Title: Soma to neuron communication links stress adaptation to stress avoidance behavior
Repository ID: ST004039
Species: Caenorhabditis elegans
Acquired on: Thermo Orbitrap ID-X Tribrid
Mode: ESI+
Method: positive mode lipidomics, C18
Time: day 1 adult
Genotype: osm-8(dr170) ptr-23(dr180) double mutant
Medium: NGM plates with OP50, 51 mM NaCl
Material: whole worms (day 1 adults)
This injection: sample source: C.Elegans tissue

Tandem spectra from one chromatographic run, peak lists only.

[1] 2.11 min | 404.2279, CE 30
52.9961[637]
88.1119[999]
113.0601[998]
123.0804[713]

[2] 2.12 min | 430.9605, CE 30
50.0202[358]
72.9551[414]
88.1113[462]
101.9358[361]
123.0416[500]
123.1171[999]
183.8297[454]
202.1067[752]
250.9631[453]
271.3276[350]
338.8867[364]
345.1286[401]

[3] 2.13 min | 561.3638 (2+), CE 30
140.1433[494]
143.5502[500]
192.6276[451]
202.1073[613]
216.1216[744]
312.7161[999]
454.8076[646]
471.6906[621]
485.2912[808]

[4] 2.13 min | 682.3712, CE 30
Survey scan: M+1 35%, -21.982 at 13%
86.0963[40]
184.0733[999]

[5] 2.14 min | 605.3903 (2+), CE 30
184.0731[657]
202.1084[133]
216.1235[321]
267.4794[77]
298.2038[96]
356.7444[104]
397.7736[100]
455.2982[101]
498.3307[338]
555.3445[138]
566.4268[90]
567.3616[138]
605.3922[999]
912.5895[143]

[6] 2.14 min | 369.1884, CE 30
77.9156[691]
88.1121[978]
123.0806[999]
209.0765[714]
290.1177[742]

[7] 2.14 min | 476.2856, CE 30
62.0599[442]
101.9566[315]
335.2573[999]
338.9620[288]
364.1758[346]

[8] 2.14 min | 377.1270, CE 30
59.0604[297]
92.1053[266]
97.0646[262]
99.0439[401]
123.0799[331]
137.0952[311]
235.0631[341]
279.0542[999]
297.0661[285]

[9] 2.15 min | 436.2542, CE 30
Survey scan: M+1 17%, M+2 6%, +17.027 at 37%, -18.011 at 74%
55.8291[573]
97.0646[999]
180.3757[474]
190.0762[484]

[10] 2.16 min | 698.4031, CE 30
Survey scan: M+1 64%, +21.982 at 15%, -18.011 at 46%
86.0963[47]
184.0731[999]

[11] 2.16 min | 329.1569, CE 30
53.2387[861]
60.6896[924]
63.5842[842]
113.4027[999]
122.3624[819]
248.6060[813]

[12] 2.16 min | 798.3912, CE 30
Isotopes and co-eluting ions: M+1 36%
86.0964[65]
117.1585[82]
153.0913[74]
184.0732[729]
225.1115[999]
247.8454[69]
285.9141[72]
322.2777[68]
467.2285[227]

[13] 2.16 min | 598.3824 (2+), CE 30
127.8412[139]
184.1692[183]
246.1346[608]
296.0421[149]
385.2705[145]
447.7879[199]
476.3219[375]
476.8218[220]
485.2954[141]
598.3788[999]
649.0005[161]
692.4276[143]
868.5583[241]
869.5556[187]

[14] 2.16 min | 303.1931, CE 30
77.0603[451]
123.0410[520]
123.1159[558]
205.9349[542]
303.1907[999]

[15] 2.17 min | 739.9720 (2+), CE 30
151.9083[65]
184.0731[999]
185.0767[119]
256.9952[71]
259.6920[87]
519.1790[82]
548.3370[123]
589.3731[116]
618.2022[69]
739.9711[535]

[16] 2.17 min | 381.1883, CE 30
102.1274[503]
109.1005[878]
123.0808[929]
123.1174[683]
265.8546[603]
381.1924[999]

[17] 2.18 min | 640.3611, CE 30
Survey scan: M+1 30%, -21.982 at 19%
184.0732[999]

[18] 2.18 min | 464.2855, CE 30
56.9979[801]
88.1120[999]
97.0644[890]
118.9280[693]

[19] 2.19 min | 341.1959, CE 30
54.9503[880]
95.0853[999]
139.0130[936]
209.0808[849]

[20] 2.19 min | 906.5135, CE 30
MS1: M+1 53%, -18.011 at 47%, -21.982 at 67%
184.0732[999]

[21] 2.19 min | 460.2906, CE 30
102.0918[226]
119.0849[999]
127.0374[218]
135.0804[242]

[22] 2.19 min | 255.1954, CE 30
70.0661[663]
95.0853[751]
109.1010[851]
111.0439[754]
121.1011[668]
123.0803[999]
123.1168[858]
159.1164[808]
161.0704[699]
166.1436[705]
195.1399[815]

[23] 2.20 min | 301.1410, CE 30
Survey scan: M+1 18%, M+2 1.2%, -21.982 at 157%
99.0437[8]
301.1409[999]

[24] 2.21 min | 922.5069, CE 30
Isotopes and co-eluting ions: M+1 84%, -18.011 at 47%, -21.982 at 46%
184.0733[999]

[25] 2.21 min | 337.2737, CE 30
57.0380[728]
60.0807[999]
102.9414[762]
123.0813[929]
337.2769[994]

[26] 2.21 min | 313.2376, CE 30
107.0856[212]
108.0219[183]
181.0838[233]
313.2347[999]

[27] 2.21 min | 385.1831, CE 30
97.0650[749]
102.0915[662]
109.0647[708]
113.0960[829]
123.0420[999]
137.0969[636]
217.2424[709]

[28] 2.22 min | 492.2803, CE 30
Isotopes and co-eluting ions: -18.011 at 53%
78.9506[454]
88.1124[531]
99.0443[771]
118.9638[506]
351.2553[769]
363.1748[999]

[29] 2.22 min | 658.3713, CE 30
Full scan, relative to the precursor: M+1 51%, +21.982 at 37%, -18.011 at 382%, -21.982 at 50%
86.0964[43]
89.0596[46]
133.0860[45]
184.0732[999]
486.7520[45]
658.3712[43]

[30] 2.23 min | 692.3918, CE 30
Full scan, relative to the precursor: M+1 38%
184.0732[999]

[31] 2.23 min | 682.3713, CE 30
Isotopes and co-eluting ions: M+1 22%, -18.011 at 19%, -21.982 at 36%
184.0732[999]

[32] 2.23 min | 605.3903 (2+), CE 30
184.0735[833]
216.1229[166]
454.7956[209]
498.3339[220]
498.8339[164]
524.8620[112]
555.8494[144]
605.3928[999]
657.1406[113]
666.6244[113]

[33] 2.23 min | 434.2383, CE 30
59.0605[439]
88.1121[999]
93.9244[356]
209.0803[385]
290.2204[523]

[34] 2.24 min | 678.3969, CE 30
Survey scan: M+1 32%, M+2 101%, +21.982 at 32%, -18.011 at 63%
184.0731[999]

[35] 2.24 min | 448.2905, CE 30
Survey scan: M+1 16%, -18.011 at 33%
81.0700[398]
85.0283[747]
88.1120[999]
95.0854[355]
113.0592[336]
200.0649[336]

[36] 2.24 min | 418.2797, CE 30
88.1122[999]
97.0654[723]
117.3969[703]
117.4095[708]
213.2462[644]

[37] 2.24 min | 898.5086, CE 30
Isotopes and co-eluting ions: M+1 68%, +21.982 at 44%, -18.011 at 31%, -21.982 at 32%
184.0525[50]
184.0731[999]

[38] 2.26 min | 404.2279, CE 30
59.0603[790]
60.0270[629]
78.0675[538]
88.1117[999]
113.0594[656]
399.0046[697]

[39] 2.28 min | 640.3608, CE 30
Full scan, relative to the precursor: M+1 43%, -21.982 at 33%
86.0961[42]
184.0731[999]

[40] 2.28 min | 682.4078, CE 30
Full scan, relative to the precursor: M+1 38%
184.0732[999]

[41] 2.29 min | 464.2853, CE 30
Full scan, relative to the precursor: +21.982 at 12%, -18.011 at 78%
68.8841[478]
88.1118[999]
99.0441[510]
122.9601[495]

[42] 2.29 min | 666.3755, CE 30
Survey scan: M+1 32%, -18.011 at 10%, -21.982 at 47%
184.0732[999]

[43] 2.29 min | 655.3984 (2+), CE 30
166.1595[118]
184.0729[774]
202.1079[322]
216.1228[476]
360.1664[148]
447.7862[117]
476.3212[143]
504.8076[135]
543.1875[203]
548.3395[195]
599.2548[186]
655.4061[999]
1012.6011[164]
1126.6256[198]

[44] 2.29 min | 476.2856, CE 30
59.0606[492]
88.1120[999]
113.0593[392]
217.0230[396]
364.1754[590]
460.9858[437]

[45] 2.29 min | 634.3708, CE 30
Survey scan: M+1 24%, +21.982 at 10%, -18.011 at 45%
184.0525[50]
184.0732[999]

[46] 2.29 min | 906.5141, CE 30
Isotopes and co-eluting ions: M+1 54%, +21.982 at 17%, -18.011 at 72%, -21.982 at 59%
184.0732[999]

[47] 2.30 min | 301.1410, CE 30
300.3259[999]
301.1412[557]
301.2124[272]
301.3262[263]

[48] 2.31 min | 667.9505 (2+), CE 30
184.0732[999]
184.1699[54]
202.1079[68]
302.1971[54]
375.7703[57]
385.2718[69]
467.3484[45]
476.3179[80]
476.8218[44]
517.3566[68]
667.9516[735]
868.5571[69]
1151.7415[200]
1152.7341[100]

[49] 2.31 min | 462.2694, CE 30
71.9657[350]
88.1119[999]
97.0650[430]
113.0598[501]
115.0753[526]
120.9661[469]
164.0090[417]
299.2584[693]
337.7060[360]

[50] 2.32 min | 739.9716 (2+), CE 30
184.0735[999]
184.0936[109]
184.1698[143]
185.0773[116]
202.1076[61]
561.6335[59]
589.3710[71]
739.9758[498]
1295.7903[111]
1296.7704[97]

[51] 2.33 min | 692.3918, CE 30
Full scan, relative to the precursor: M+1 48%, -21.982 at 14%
184.0733[999]

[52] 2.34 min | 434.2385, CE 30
74.0966[669]
88.1123[999]
97.0642[751]
99.0441[581]
123.0807[626]
127.1115[859]
137.0698[585]
318.8040[645]
330.3298[599]
383.0937[571]
385.3657[582]

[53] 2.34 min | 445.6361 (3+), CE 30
180.1357[225]
202.1064[587]
228.6991[208]
284.1845[309]
334.7292[790]
445.6363[999]
576.3699[477]
576.8779[366]
585.3735[656]
586.3837[240]
622.7685[228]

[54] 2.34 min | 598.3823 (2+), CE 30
184.0738[177]
184.1707[255]
202.1077[202]
246.1334[539]
325.7239[174]
334.7271[270]
375.7672[258]
447.7918[164]
476.3174[647]
476.8217[190]
548.3350[210]
585.3721[162]
598.3835[999]
868.5603[223]

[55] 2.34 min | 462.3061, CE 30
58.0150[475]
59.0603[799]
88.1126[999]
99.0440[954]
119.0855[619]
120.9653[497]
184.0728[561]
299.2581[600]
443.4671[541]

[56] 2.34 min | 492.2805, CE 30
87.0239[786]
88.1119[956]
116.0979[700]
363.1732[999]

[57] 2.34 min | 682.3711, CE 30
184.0733[999]

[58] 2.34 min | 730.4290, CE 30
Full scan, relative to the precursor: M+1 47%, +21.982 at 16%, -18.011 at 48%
184.0733[999]

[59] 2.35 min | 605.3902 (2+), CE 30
181.8805[116]
184.0731[947]
184.1703[167]
216.1232[331]
260.1490[125]
277.2874[120]
356.7404[116]
420.7777[118]
454.7971[127]
555.3458[124]
605.3940[999]
860.6743[112]
912.5760[138]
1104.1570[135]

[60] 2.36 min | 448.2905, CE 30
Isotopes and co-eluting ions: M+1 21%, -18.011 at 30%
77.0329[198]
88.1119[999]
113.0597[189]
175.9826[173]

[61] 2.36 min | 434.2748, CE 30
50.0553[452]
88.1120[999]
99.0437[658]
176.0779[402]

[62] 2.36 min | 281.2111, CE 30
52.0062[135]
70.9795[139]
104.9918[999]
123.0800[283]
123.1159[190]
134.0187[153]
157.8397[147]

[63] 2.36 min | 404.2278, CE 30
88.1120[999]
91.0798[498]
97.0643[552]
99.0437[645]
102.1101[445]
146.1767[468]
376.6933[476]

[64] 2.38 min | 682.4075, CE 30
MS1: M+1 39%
184.0732[999]

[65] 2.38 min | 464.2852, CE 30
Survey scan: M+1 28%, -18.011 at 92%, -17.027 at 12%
93.1190[892]
97.0650[999]
138.9895[816]

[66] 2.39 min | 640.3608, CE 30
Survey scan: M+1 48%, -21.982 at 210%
86.0963[41]
184.0522[46]
184.0732[999]
457.2929[42]

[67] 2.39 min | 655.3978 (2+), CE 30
179.4546[102]
184.0737[999]
184.1702[312]
202.1065[147]
216.1229[543]
337.1564[105]
386.6094[106]
406.7477[130]
425.8792[106]
548.3381[332]
548.8458[177]
655.3941[813]
1126.5944[150]

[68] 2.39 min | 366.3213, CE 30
57.0699[634]
71.0855[798]
85.1013[999]
89.0596[313]
184.0736[471]
199.2077[285]

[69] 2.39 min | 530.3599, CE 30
59.0601[182]
88.1118[999]
277.9194[116]
389.2661[178]

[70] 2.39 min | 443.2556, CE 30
59.0604[511]
152.9153[320]
331.1286[999]
387.1967[314]

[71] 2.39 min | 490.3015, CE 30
59.0604[486]
70.0215[518]
88.1121[999]
97.0650[846]
113.0608[590]
143.0899[488]

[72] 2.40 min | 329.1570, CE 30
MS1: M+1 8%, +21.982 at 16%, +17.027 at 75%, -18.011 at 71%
51.0406[708]
51.1252[620]
57.5131[841]
85.4319[759]
97.0647[999]
118.7867[675]
147.3846[691]
290.1631[677]

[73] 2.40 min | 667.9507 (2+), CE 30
184.0732[924]
184.1695[69]
202.1074[81]
284.1857[54]
375.7660[55]
385.2675[127]
467.3459[50]
476.3191[161]
517.3608[130]
517.8563[67]
667.9511[999]
868.5528[84]
1151.7333[263]
1152.7450[161]

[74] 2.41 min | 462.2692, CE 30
80.8810[670]
88.1119[999]
102.1275[755]
113.0590[798]
123.0799[807]
200.9796[634]
373.7258[935]

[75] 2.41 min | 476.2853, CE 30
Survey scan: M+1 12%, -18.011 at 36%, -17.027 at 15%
59.0602[999]
69.0021[661]
99.0435[844]
113.0593[846]
123.0804[692]
375.2626[912]

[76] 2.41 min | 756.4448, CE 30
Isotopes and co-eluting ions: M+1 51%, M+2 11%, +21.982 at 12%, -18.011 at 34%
184.0522[43]
184.0732[999]

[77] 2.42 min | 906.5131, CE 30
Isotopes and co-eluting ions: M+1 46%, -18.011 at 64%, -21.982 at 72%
184.0732[999]
185.0769[44]

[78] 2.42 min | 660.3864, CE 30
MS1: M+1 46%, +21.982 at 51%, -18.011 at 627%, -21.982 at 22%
184.0732[999]

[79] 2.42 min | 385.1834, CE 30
88.1122[912]
97.0644[999]
109.0652[804]
123.0417[752]
123.0802[744]

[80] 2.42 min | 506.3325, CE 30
86.9460[579]
88.1125[999]
95.0854[563]
115.0761[928]
212.9510[576]
298.1454[569]
447.2413[701]

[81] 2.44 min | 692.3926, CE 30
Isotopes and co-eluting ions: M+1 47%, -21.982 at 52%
184.0732[999]
185.0772[42]

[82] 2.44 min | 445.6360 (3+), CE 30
172.1420[132]
202.1081[199]
234.1784[264]
234.5366[136]
284.1864[198]
334.7285[485]
385.2633[133]
445.6366[999]
508.0045[167]
576.3721[486]
576.8691[336]
585.3766[421]
628.4113[153]
723.6163[150]

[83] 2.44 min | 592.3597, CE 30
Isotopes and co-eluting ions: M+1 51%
119.0855[59]
133.0648[64]
184.0731[999]

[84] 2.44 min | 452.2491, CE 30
89.0600[999]
239.1500[829]
356.9699[730]

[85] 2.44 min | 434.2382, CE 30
83.8900[471]
88.1119[999]
97.0649[484]
101.0592[526]
123.0419[475]
123.0802[505]

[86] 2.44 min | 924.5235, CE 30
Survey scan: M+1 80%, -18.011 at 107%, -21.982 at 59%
184.0731[999]

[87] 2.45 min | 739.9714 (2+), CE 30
184.0733[999]
184.1698[132]
198.5070[51]
215.0122[47]
303.1494[53]
372.7683[60]
589.3771[75]
589.8753[67]
739.9711[416]
1193.4510[59]
1197.1342[73]

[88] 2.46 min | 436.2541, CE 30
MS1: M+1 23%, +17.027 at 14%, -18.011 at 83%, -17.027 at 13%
58.0293[643]
97.0647[697]
99.0445[999]
111.1355[617]
411.8074[584]

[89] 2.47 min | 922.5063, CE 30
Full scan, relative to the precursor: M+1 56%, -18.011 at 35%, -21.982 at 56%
184.0732[999]

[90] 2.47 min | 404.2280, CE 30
59.0601[393]
88.1123[999]
97.0652[499]
99.0438[540]
157.9248[354]
281.0293[399]

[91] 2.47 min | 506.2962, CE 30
59.0606[369]
88.1120[999]
99.0440[421]
101.0596[408]
380.4249[347]
432.9145[370]
497.3712[310]
